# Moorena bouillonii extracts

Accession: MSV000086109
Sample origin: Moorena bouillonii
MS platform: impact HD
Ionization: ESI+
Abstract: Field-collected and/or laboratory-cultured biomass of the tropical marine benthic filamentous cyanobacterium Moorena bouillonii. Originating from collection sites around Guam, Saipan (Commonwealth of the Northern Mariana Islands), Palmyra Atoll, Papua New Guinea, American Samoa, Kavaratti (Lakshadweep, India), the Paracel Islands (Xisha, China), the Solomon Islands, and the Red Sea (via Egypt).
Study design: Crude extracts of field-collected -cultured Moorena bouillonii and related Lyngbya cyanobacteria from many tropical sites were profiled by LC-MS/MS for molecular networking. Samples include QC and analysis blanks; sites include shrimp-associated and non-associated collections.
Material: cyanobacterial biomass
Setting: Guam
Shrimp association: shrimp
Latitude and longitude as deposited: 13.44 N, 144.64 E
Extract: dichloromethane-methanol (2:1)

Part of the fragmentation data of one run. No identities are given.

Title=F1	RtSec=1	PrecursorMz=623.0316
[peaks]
331.9436 <11> 393.9642 <20> 413.9712 <14> 415.9669 <12> 455.9832 <18>
475.9893 <21> 477.9859 <34> 540.0042 <90> 558.0142 <28> 623.0319 <100>

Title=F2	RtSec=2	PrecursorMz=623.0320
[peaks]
393.9641 <21> 413.9706 <12> 415.9671 <12> 455.9829 <18> 475.9901 <19>
477.9851 <33> 540.0041 <85> 541.0073 <10> 558.0151 <29> 623.0314 <100>

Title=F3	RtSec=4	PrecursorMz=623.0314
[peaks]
331.9442 <11> 393.9640 <20> 413.9710 <13> 415.9661 <12> 455.9835 <17>
475.9901 <19> 477.9853 <32> 540.0043 <87> 558.0156 <27> 623.0316 <100>

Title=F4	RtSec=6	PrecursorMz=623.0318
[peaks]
331.9440 <11> 393.9640 <20> 413.9708 <14> 415.9667 <13> 455.9842 <17>
475.9901 <18> 477.9857 <32> 540.0042 <81> 558.0149 <26> 623.0318 <100>

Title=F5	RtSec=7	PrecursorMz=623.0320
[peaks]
331.9444 <12> 393.9639 <19> 413.9719 <13> 415.9666 <13> 455.9818 <18>
475.9901 <21> 477.9861 <33> 540.0044 <89> 558.0154 <31> 623.0319 <100>

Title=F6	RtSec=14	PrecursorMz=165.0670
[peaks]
96.0260 <6> 108.0150 <20> 121.0245 <12> 123.0400 <34> 133.0140 <28>
148.0387 <77> 149.0416 <6> 150.0417 <88> 151.0443 <5> 165.0668 <100>

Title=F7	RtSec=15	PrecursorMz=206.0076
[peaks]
70.0324 <42> 77.0063 <3> 107.0212 <11> 108.0531 <100> 109.0561 <40>
112.0611 <4> 146.0595 <4> 147.9528 <21> 148.0873 <5> 172.0769 <9>

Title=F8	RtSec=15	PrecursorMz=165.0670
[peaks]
96.0261 <6> 108.0152 <22> 121.0252 <12> 123.0402 <33> 133.0134 <28>
148.0387 <73> 149.0411 <7> 150.0420 <82> 151.0440 <7> 165.0668 <100>

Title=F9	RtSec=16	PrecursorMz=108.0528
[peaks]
65.0044 <8> 66.0125 <3> 67.0211 <3> 77.9982 <2> 79.0219 <4>
92.0192 <21> 93.0265 <21> 106.0368 <19> 108.0526 <100>

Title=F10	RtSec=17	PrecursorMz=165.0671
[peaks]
96.0256 <7> 108.0148 <20> 121.0249 <12> 123.0402 <33> 133.0133 <24>
148.0387 <76> 149.0414 <6> 150.0420 <85> 151.0447 <6> 165.0668 <100>

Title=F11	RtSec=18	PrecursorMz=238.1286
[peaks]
105.0408 <6> 133.0396 <18> 135.0198 <7> 136.0279 <5> 148.0519 <5>
151.0525 <100> 152.0560 <8> 161.0373 <9> 163.0776 <14> 178.1026 <38>

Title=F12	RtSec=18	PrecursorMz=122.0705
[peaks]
77.0060 <37> 78.0103 <6> 79.0224 <41> 95.0164 <9> 99.9175 <6>
103.0250 <81> 104.0288 <12> 105.0164 <11> 105.0417 <100> 106.0440 <12>

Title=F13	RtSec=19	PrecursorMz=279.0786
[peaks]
92.0193 <29> 108.0164 <66> 122.0453 <10> 124.0610 <100> 125.0633 <7>
155.9891 <42> 186.0136 <26> 204.0259 <53> 213.0961 <20> 279.0782 <9>

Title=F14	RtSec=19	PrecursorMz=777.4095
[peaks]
150.0682 <11> 178.1025 <100> 179.1059 <12> 359.1882 <18> 377.2357 <10>
391.2159 <12> 405.2322 <17> 459.2081 <20> 582.3165 <16> 777.4099 <16>

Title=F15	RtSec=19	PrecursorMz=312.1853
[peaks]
100.0830 <6> 119.0222 <7> 157.0419 <4> 167.0644 <10> 170.0520 <4>
185.0766 <12> 195.0621 <9> 200.1113 <4> 213.0738 <100> 214.0774 <13>

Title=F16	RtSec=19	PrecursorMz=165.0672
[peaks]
96.0264 <7> 103.0262 <9> 105.0410 <12> 108.0144 <14> 121.0246 <14>
123.0402 <29> 133.0140 <26> 148.0387 <60> 150.0414 <64> 165.0672 <100>

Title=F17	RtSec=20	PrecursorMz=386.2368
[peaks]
150.0683 <6> 178.1029 <15> 193.0788 <16> 207.0968 <12> 229.1178 <17>
263.1629 <16> 264.1696 <100> 265.1736 <17> 289.1431 <13> 386.2363 <32>

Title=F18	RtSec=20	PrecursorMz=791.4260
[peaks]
150.0686 <36> 164.0856 <40> 178.1027 <44> 373.2048 <100> 377.2369 <40>
391.2526 <34> 405.2326 <63> 419.2487 <63> 582.3161 <35> 596.3322 <35>

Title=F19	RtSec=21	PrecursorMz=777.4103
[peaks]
150.0685 <7> 178.1026 <100> 179.1062 <12> 391.2518 <12> 419.2484 <18>
420.2514 <5> 459.2087 <13> 582.3166 <13> 600.3279 <8> 777.4096 <15>

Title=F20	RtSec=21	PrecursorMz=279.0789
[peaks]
92.0202 <23> 105.0414 <64> 108.0165 <69> 124.0609 <100> 155.9883 <41>
186.0135 <26> 204.0265 <48> 213.0976 <19> 277.1571 <28> 279.0793 <16>

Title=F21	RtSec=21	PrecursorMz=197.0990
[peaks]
91.0239 <47> 93.0411 <19> 105.0414 <55> 107.0573 <30> 119.0581 <15>
121.0747 <14> 131.0611 <13> 133.0761 <100> 161.0742 <17> 179.0861 <27>

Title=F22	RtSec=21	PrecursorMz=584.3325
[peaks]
148.0890 <100> 149.0920 <11> 194.0999 <11> 196.0789 <7> 361.2403 <26>
362.2423 <6> 389.2364 <25> 390.2412 <7> 407.2489 <6> 584.3322 <6>

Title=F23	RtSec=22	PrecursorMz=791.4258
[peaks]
150.0684 <45> 178.1025 <67> 359.1885 <37> 373.2049 <100> 377.2372 <56>
391.2529 <37> 405.2321 <100> 419.2484 <69> 582.3154 <60> 596.3320 <38>

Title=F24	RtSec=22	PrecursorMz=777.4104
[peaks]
150.0682 <62> 164.0856 <38> 178.1028 <70> 292.1424 <24> 359.1884 <69>
363.2206 <55> 387.1846 <24> 391.2163 <100> 392.2201 <24> 568.3007 <63>

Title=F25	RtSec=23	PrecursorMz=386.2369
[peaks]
135.0554 <25> 152.0481 <10> 227.1015 <8> 229.1172 <53> 230.1220 <8>
271.1325 <15> 289.1426 <54> 299.1277 <12> 384.2435 <14> 386.2368 <100>

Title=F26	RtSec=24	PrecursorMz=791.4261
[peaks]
150.0688 <29> 178.1028 <52> 359.1888 <73> 360.1920 <17> 377.2368 <56>
387.1846 <26> 405.2326 <100> 406.2358 <25> 582.3166 <60> 583.3195 <23>

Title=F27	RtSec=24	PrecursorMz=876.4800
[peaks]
178.1027 <100> 391.2527 <78> 392.2555 <19> 419.2502 <33> 440.2505 <13>
566.3200 <25> 637.3607 <22> 663.3760 <98> 664.3796 <45> 876.4772 <26>

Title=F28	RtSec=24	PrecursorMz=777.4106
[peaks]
150.0688 <82> 164.0854 <44> 178.1027 <70> 292.1437 <32> 314.0815 <32>
359.1885 <77> 363.2213 <54> 387.1841 <28> 391.2156 <100> 568.3010 <69>

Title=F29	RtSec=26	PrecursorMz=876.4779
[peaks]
169.1129 <44> 178.1029 <58> 197.1100 <80> 245.1137 <43> 310.2028 <51>
316.1558 <100> 548.2499 <56> 663.3744 <49> 857.4583 <44> 876.4739 <59>

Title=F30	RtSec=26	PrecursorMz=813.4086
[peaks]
164.0859 <9> 178.1027 <11> 314.0803 <7> 373.2041 <18> 377.2348 <11>
405.2316 <18> 518.2227 <7> 576.2691 <11> 608.2964 <8> 813.4073 <100>

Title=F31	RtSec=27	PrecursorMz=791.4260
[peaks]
150.0684 <53> 164.0855 <36> 178.1029 <29> 306.1591 <25> 373.2049 <57>
377.2365 <57> 387.1848 <26> 405.2323 <100> 406.2348 <25> 582.3163 <56>

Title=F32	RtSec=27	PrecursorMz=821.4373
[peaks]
150.0686 <89> 178.1025 <100> 179.0507 <76> 346.1927 <54> 373.2049 <39>
407.2484 <78> 419.2487 <38> 435.2438 <100> 551.2740 <45> 821.4375 <66>

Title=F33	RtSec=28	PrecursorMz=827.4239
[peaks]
178.1028 <10> 518.2253 <3> 576.2675 <15> 577.2716 <5> 590.2837 <2>
604.3022 <2> 622.3107 <41> 623.3136 <15> 624.3184 <3> 827.4238 <100>

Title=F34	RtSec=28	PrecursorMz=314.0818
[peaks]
257.0592 <1> 258.0883 <2> 259.0729 <4> 268.0742 <1> 271.0609 <3>
285.0764 <5> 286.0853 <33> 287.0877 <6> 299.0573 <2> 314.0817 <100>

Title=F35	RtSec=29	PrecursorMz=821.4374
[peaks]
150.0684 <85> 178.1026 <100> 179.0503 <67> 346.1926 <45> 391.2529 <37>
407.2480 <65> 419.2467 <35> 435.2445 <84> 551.2747 <44> 821.4371 <53>

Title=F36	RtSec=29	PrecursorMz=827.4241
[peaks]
178.1031 <9> 518.2248 <3> 576.2667 <15> 577.2732 <4> 590.2853 <2>
605.3034 <2> 622.3108 <39> 623.3139 <14> 624.3172 <3> 827.4241 <100>

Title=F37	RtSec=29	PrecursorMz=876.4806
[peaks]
178.1026 <85> 325.1664 <19> 377.2365 <78> 405.2334 <29> 552.3058 <24>
623.3456 <24> 649.3604 <100> 650.3638 <39> 858.4659 <21> 876.4791 <24>

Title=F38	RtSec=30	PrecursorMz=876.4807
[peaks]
178.1027 <69> 325.1657 <22> 377.2369 <68> 405.2322 <36> 552.3049 <21>
623.3430 <21> 649.3608 <100> 650.3637 <36> 858.4675 <25> 876.4818 <25>

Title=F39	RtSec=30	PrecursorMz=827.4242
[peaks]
178.1025 <8> 518.2218 <2> 576.2636 <14> 577.2742 <4> 590.2792 <5>
608.2979 <3> 622.3099 <35> 623.3138 <13> 624.3115 <3> 827.4246 <100>

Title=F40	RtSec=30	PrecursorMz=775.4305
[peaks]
148.0896 <64> 150.0681 <35> 210.0954 <16> 361.2405 <59> 373.2050 <83>
387.1840 <23> 389.2361 <100> 390.2383 <23> 566.3199 <53> 567.3218 <22>

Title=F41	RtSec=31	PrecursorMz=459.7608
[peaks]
133.0400 <9> 150.0688 <19> 161.0376 <11> 165.0327 <10> 178.1026 <100>
179.0500 <21> 179.1066 <13> 196.0783 <28> 224.1120 <23> 238.1286 <13>

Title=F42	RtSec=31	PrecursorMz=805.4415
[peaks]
150.0685 <32> 178.1026 <86> 373.2048 <85> 374.2082 <23> 387.1841 <23>
391.2526 <65> 419.2486 <100> 420.2518 <26> 596.3322 <49> 597.3343 <20>

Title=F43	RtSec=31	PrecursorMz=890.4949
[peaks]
178.1025 <78> 325.1663 <19> 391.2525 <71> 419.2490 <31> 566.3211 <23>
637.3607 <21> 663.3762 <100> 664.3789 <42> 872.4831 <18> 890.4931 <29>

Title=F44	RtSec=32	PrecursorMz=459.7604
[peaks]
133.0395 <11> 150.0688 <15> 161.0383 <15> 165.0340 <12> 178.1026 <100>
179.0502 <17> 179.1058 <13> 196.0788 <23> 224.1120 <25> 238.1287 <18>

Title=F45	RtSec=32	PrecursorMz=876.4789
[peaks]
164.0856 <37> 307.1555 <31> 325.1665 <31> 377.2369 <43> 405.2325 <34>
474.2935 <41> 502.2873 <48> 649.3616 <100> 650.3627 <43> 858.4718 <42>

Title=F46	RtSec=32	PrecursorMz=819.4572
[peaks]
178.1027 <100> 238.1287 <26> 359.1888 <48> 377.2363 <31> 391.2525 <25>
405.2322 <62> 419.2489 <40> 582.3165 <68> 583.3194 <23> 819.4569 <34>

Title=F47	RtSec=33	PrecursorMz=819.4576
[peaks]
178.1028 <100> 238.1287 <25> 359.1887 <35> 377.2369 <24> 391.2530 <28>
405.2324 <43> 419.2487 <42> 582.3163 <50> 583.3195 <19> 819.4568 <32>

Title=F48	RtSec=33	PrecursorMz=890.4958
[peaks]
178.1027 <86> 391.2526 <77> 392.2560 <19> 419.2489 <30> 566.3223 <22>
637.3599 <22> 663.3760 <100> 664.3797 <43> 872.4853 <18> 890.4950 <27>

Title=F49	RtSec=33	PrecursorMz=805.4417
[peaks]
150.0690 <24> 178.1027 <100> 373.2044 <68> 374.2083 <18> 387.1842 <19>
391.2527 <50> 419.2484 <84> 420.2513 <19> 596.3321 <42> 597.3332 <17>

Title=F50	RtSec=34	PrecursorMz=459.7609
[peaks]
133.0405 <11> 150.0684 <16> 161.0383 <13> 165.0333 <12> 178.1025 <100>
179.0509 <17> 196.0789 <25> 214.0363 <10> 224.1119 <22> 238.1280 <13>

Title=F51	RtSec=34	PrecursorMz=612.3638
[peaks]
134.0716 <44> 148.0892 <100> 149.0926 <16> 150.0682 <20> 196.0783 <36>
238.1296 <44> 276.1478 <19> 347.2242 <52> 375.2199 <44> 612.3645 <15>

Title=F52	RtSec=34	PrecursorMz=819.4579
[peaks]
178.1026 <100> 238.1289 <25> 359.1884 <18> 377.2370 <18> 391.2527 <29>
405.2326 <34> 419.2483 <40> 582.3169 <46> 583.3196 <17> 819.4572 <31>

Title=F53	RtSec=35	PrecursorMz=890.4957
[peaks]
178.1028 <100> 391.2529 <79> 392.2559 <21> 419.2493 <30> 566.3214 <21>
637.3593 <20> 663.3759 <100> 664.3796 <42> 872.4812 <19> 890.4954 <27>

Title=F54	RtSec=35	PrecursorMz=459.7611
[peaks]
133.0394 <9> 150.0676 <19> 161.0379 <14> 178.1029 <100> 179.0504 <23>
179.1058 <11> 196.0779 <27> 214.0354 <10> 224.1121 <26> 238.1270 <20>

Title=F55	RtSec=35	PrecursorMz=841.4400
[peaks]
178.1017 <8> 417.1987 <6> 590.2891 <9> 594.2736 <3> 604.2991 <4>
622.3102 <7> 623.3095 <3> 636.3253 <21> 637.3314 <8> 841.4406 <100>

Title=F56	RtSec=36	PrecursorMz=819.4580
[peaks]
150.0686 <42> 178.1026 <100> 238.1289 <43> 373.2050 <58> 377.2366 <48>
405.2321 <92> 419.2496 <44> 582.3165 <92> 583.3198 <34> 819.4565 <32>

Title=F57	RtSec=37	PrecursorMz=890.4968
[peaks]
178.1028 <100> 391.2523 <59> 392.2560 <17> 405.2325 <16> 419.2480 <29>
566.3199 <19> 635.3450 <18> 663.3750 <76> 664.3804 <29> 890.4940 <40>

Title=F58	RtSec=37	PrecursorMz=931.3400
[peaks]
178.1026 <71> 210.0948 <15> 391.2525 <53> 419.2493 <81> 420.2508 <21>
499.1052 <100> 500.1091 <24> 513.0856 <15> 722.2318 <49> 723.2352 <19>

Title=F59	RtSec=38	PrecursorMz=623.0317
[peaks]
148.0892 <18> 393.9636 <18> 413.9714 <12> 415.9671 <11> 455.9834 <17>
475.9900 <18> 477.9858 <31> 540.0046 <83> 558.0155 <28> 623.0316 <100>

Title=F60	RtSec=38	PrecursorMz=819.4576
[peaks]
150.0684 <45> 164.0855 <27> 178.1026 <100> 238.1285 <32> 373.2054 <62>
377.2360 <52> 405.2324 <86> 582.3160 <73> 583.3195 <28> 819.4584 <29>
